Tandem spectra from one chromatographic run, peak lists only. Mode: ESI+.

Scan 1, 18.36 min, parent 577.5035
strong (>30%): 243.053 311.188 312.803 392.076 455.354 456.277 496.187 533.125 536.737 536.912 544.467 555.508 558.158 559.223 560.334
medium (5-30%): 265.297 393.147 394.773 494.254 498.242 500.804 517.689 530.735 537.127 547.214 556.673 566.589 574.845

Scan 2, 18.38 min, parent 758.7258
strong (>30%): 429.043 544.625 676.946 703.089 710.425 712.198 712.727 729.098 731.617
medium (5-30%): 256.116 266.880 282.962 355.047 414.942 617.514 649.240 670.185 674.864 682.784 696.182 699.672 703.875 711.575 715.364 720.415 738.110 740.751 748.511

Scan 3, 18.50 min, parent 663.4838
strong (>30%): 543.340 544.323 607.331
medium (5-30%): 495.245 496.273 545.339 551.290 552.226 583.307 608.308 615.665
weak (<5%): 336.200 521.506 543.555 544.542 549.236 562.083 562.587 563.491 590.334 603.353 608.663 616.485 618.565 638.506 644.190 644.990 647.216

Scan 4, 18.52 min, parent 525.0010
strong (>30%): 443.944 445.221
medium (5-30%): 339.334 361.902 436.045 446.119 446.362 447.378 453.502 477.896 480.179 486.593 488.104 489.787 497.559 498.694 499.514 500.270 500.852 502.132 503.487 504.080 504.389 504.852 505.705 508.130 509.835 514.022

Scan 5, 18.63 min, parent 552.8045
strong (>30%): 361.850
medium (5-30%): 362.907 428.772 455.127 473.077 474.141 479.757 490.685 491.187 491.397 491.717 492.715 493.013 493.274 494.240 495.511 498.310 499.164 507.198 508.110 510.169 522.672 523.113 523.405 523.962 524.245 534.649 537.471

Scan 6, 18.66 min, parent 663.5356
strong (>30%): 543.346 551.272 607.281
medium (5-30%): 336.220 347.803 495.076 496.213 544.293 549.296 550.236 552.169 552.427 562.587 604.173 608.306 615.636 616.045 616.485 617.448 617.781 624.834 636.404 638.059 647.354
weak (<5%): 564.573 610.606 649.709 651.033

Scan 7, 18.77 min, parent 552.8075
strong (>30%): 361.890
medium (5-30%): 362.860 473.342 475.894 490.821 491.345 491.892 492.512 493.048 493.286 494.242 494.677 495.006 496.151 496.487 496.788 506.158 507.215 510.805 519.206 522.483 522.800 523.187 523.648 524.981 528.783 534.262 534.702

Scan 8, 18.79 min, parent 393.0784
strong (>30%): 149.023 166.970 278.882 281.156 335.019 346.084 346.741 347.863 376.309 389.368
medium (5-30%): 113.123 150.057 226.241 260.225 267.741 268.147 279.052 300.147 305.303 318.840 329.991 336.897 347.678 365.669 368.717 375.869 388.228 389.713

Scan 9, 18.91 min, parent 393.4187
strong (>30%): 120.990 236.022 269.178 275.929 281.111 281.778 335.174 348.198 363.892 365.710 366.841 368.839 369.794 370.225 373.090 374.119 375.873 376.303 380.044 384.372 387.046 388.330
medium (5-30%): 148.965 281.331 314.242 370.708 371.203 374.903

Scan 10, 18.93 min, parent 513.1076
strong (>30%): 453.174 455.212 467.998 471.860 473.002 477.160 485.347 485.663 486.397 486.729 487.022 488.140 488.471 490.353 490.824 492.126 492.422 492.835 493.049 493.350 493.707 494.129 494.761 501.296 501.832 504.776 506.757 507.356

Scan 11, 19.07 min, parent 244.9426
strong (>30%): 173.003 185.022 215.247 217.106
medium (5-30%): 111.146 119.906 120.080 148.960 152.959 154.085 189.116 198.863 201.022 203.928 216.116 219.865 221.897 226.126 228.865
weak (<5%): 118.987 185.937

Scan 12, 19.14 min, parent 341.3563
strong (>30%): 123.118 136.084 153.084 178.084 201.814 230.241 268.241 271.303 281.115 285.255 294.100 296.897 299.305 318.749 321.957 323.899 325.084 326.028
medium (5-30%): 144.896 147.053 163.022 187.022 209.022 211.178 277.187 286.178 321.116 329.678

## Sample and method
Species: Fungi
Acquired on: amaZon X
Preparation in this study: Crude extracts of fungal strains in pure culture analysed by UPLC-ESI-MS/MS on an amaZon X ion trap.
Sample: setting: root endosphere isolate; method: UPLC-ESI-MS/MS, amaZon X; material: crude extract of pure fungal culture
Title: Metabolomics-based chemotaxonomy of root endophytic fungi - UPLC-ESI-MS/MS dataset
